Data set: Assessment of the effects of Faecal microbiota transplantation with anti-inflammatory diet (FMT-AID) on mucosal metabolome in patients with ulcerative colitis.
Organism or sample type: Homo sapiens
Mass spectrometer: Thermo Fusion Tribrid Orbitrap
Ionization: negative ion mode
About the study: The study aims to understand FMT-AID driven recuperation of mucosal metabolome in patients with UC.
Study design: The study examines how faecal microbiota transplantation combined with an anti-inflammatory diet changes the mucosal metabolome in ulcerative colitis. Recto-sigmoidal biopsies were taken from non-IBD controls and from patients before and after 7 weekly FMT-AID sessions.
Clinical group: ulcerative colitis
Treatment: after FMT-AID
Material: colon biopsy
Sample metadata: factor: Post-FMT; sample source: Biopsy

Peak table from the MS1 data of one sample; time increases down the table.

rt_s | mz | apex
358 | 206.0460 | 6.6e4
358 | 159.0322 | 1.9e4
358 | 577.2639 | 1.8e4
358 | 260.1044 | 1.3e4
358 | 380.1469 | 1.2e4
359 | 524.2008 | 3.9e4
359 | 656.3640 | 3.3e4
359 | 681.2866 | 3.3e4
359 | 158.8931 | 1.4e4
359 | 263.1404 | 1.3e4
359 | 336.0433 | 1.2e4
361 | 257.8194 | 6.2e4
361 | 255.8223 | 5.9e4
361 | 101.9413 | 5.2e4
361 | 648.3014 | 4.4e4
361 | 102.9487 | 3.6e4
361 | 320.0521 | 2.8e4
361 | 350.1363 | 2.4e4
361 | 583.2721 | 2.1e4
361 | 259.8164 | 2.1e4
361 | 616.3219 | 2.1e4
361 | 205.9359 | 2.0e4
361 | 545.2588 | 1.7e4
361 | 275.1041 | 1.1e4
363 | 588.1109 | 2.0e5
363 | 171.9469 | 4.0e4
363 | 153.8685 | 2.7e4
363 | 342.1675 | 2.4e4
363 | 115.9220 | 2.1e4
363 | 711.3572 | 2.0e4
363 | 279.0990 | 1.9e4
363 | 317.8308 | 1.7e4
363 | 324.1933 | 1.7e4
363 | 373.2099 | 1.4e4
363 | 320.8866 | 1.3e4
363 | 522.1855 | 1.2e4
363 | 458.2266 | 1.2e4
363 | 261.1283 | 1.1e4
365 | 484.2036 | 4.2e4
365 | 452.1927 | 2.8e4
365 | 136.8630 | 2.6e4
365 | 479.2116 | 1.4e4
365 | 288.9373 | 1.3e4
365 | 576.2434 | 1.3e4
365 | 461.5947 | 1.3e4
365 | 701.4219 | 1.3e4
365 | 139.0148 | 1.1e4
365 | 172.8679 | 1.1e4
365 | 478.0585 | 1.0e4
366 | 146.9233 | 3.6e4
366 | 478.1451 | 2.6e4
366 | 446.1345 | 1.6e4
366 | 608.3792 | 1.4e4
366 | 601.3217 | 1.3e4
366 | 223.9086 | 1.2e4
368 | 281.1123 | 6.2e4
368 | 182.0459 | 6.1e4
368 | 219.8455 | 4.4e4
368 | 735.3337 | 4.1e4
368 | 660.2760 | 4.0e4
368 | 93.0345 | 2.0e4
368 | 155.8656 | 1.7e4
368 | 256.0765 | 1.6e4
368 | 265.9521 | 1.5e4
368 | 472.2422 | 1.5e4
368 | 415.2206 | 1.3e4
368 | 359.1944 | 1.3e4
368 | 328.1520 | 1.1e4
370 | 215.0827 | 5.9e4
370 | 588.0763 | 2.8e4
370 | 524.9400 | 2.2e4
370 | 336.1206 | 2.1e4
370 | 628.2961 | 1.8e4
370 | 371.1943 | 1.4e4
370 | 137.8990 | 1.1e4
371 | 529.2637 | 4.6e4
371 | 174.0020 | 1.7e4
371 | 603.2543 | 1.4e4
371 | 112.9878 | 1.4e4
371 | 326.0393 | 1.1e4
373 | 263.0094 | 6.0e4
373 | 307.8908 | 3.8e4
373 | 717.2983 | 1.4e4
373 | 701.3852 | 1.2e4
375 | 303.9139 | 6.1e4
375 | 371.9015 | 5.2e4
375 | 265.8512 | 4.0e4
375 | 160.9762 | 3.5e4
375 | 477.5665 | 3.0e4
375 | 206.9727 | 2.4e4
375 | 460.1081 | 2.4e4
375 | 213.8799 | 2.3e4
375 | 121.9045 | 1.7e4
375 | 240.9109 | 1.1e4
375 | 206.9678 | 1.1e4
377 | 134.8648 | 6.8e4
377 | 136.8631 | 3.1e4
377 | 221.8426 | 2.8e4
377 | 130.9835 | 2.7e4
377 | 357.0532 | 2.3e4
377 | 302.1071 | 2.3e4
377 | 329.8389 | 1.5e4
377 | 309.8568 | 1.3e4
377 | 428.2158 | 1.2e4
377 | 182.8967 | 1.1e4
377 | 420.8418 | 1.1e4
377 | 256.8935 | 1.1e4
378 | 275.8800 | 4.9e4
378 | 325.5375 | 4.7e4
378 | 295.1401 | 3.7e4
378 | 628.0573 | 2.8e4
378 | 340.1189 | 2.6e4
378 | 277.1231 | 2.6e4
378 | 131.9155 | 2.0e4
378 | 240.9030 | 1.8e4
378 | 787.4586 | 1.6e4
378 | 676.2759 | 1.3e4
378 | 113.0608 | 1.1e4
380 | 565.0488 | 1.8e5
380 | 335.8914 | 5.8e4
380 | 119.9469 | 5.7e4
380 | 488.1717 | 5.7e4
380 | 146.9233 | 4.0e4
380 | 413.2049 | 2.9e4
380 | 314.0237 | 2.1e4
380 | 394.8914 | 2.1e4
380 | 174.9514 | 1.5e4
380 | 413.2413 | 1.5e4
380 | 104.9280 | 1.3e4
382 | 146.9385 | 1.3e5
382 | 378.1693 | 1.1e5
382 | 226.9661 | 5.1e4
382 | 326.9038 | 3.6e4
382 | 134.8659 | 3.5e4
382 | 651.3122 | 3.2e4
382 | 220.0650 | 2.7e4
382 | 587.0309 | 2.2e4
382 | 763.3583 | 1.7e4
382 | 275.9189 | 1.7e4
382 | 126.0195 | 1.2e4
384 | 173.9262 | 2.0e5
384 | 225.8974 | 9.7e4
384 | 104.9538 | 5.3e4
384 | 157.0118 | 4.3e4
384 | 263.1405 | 2.9e4
384 | 207.0147 | 2.9e4
384 | 138.9801 | 2.7e4
384 | 395.1248 | 2.5e4
384 | 174.9263 | 2.2e4
384 | 232.9319 | 1.6e4
384 | 259.9340 | 1.5e4
384 | 536.8237 | 1.5e4
384 | 248.9002 | 1.5e4
384 | 426.1639 | 1.5e4
384 | 300.9025 | 1.4e4
384 | 222.9473 | 1.2e4
385 | 102.9567 | 1.4e5
385 | 411.1277 | 8.3e4
385 | 258.9162 | 5.4e4
385 | 184.9159 | 4.9e4
385 | 414.2143 | 4.5e4
385 | 219.9516 | 3.5e4
385 | 206.0459 | 3.2e4
385 | 178.9489 | 2.3e4
385 | 201.0769 | 1.8e4
385 | 207.9188 | 1.7e4
385 | 136.9097 | 1.6e4
385 | 161.9135 | 1.5e4
385 | 497.2739 | 1.3e4
385 | 409.1737 | 1.0e4
387 | 231.9318 | 1.3e5
387 | 164.9272 | 8.9e4
387 | 163.8973 | 6.3e4
387 | 353.8965 | 3.8e4
387 | 378.9190 | 3.4e4
387 | 180.8996 | 3.4e4
387 | 257.9139 | 2.6e4
387 | 172.0979 | 2.5e4
387 | 655.8537 | 1.9e4
387 | 213.9151 | 1.8e4
387 | 232.9446 | 1.3e4
387 | 559.2747 | 1.3e4
387 | 439.8891 | 1.2e4
387 | 256.8467 | 1.0e4
389 | 293.1147 | 2.1e5
389 | 178.0509 | 2.0e5
389 | 135.0298 | 8.0e4
389 | 227.8945 | 3.2e4
389 | 121.9440 | 2.2e4
389 | 254.9172 | 2.2e4
389 | 257.0070 | 2.0e4
389 | 130.9364 | 1.8e4
389 | 232.9149 | 1.8e4
389 | 203.0926 | 1.8e4
389 | 170.8708 | 1.6e4
389 | 154.9281 | 1.4e4
389 | 421.8842 | 1.3e4
391 | 285.9089 | 1.5e5
391 | 215.8686 | 3.8e4
391 | 566.0524 | 3.2e4
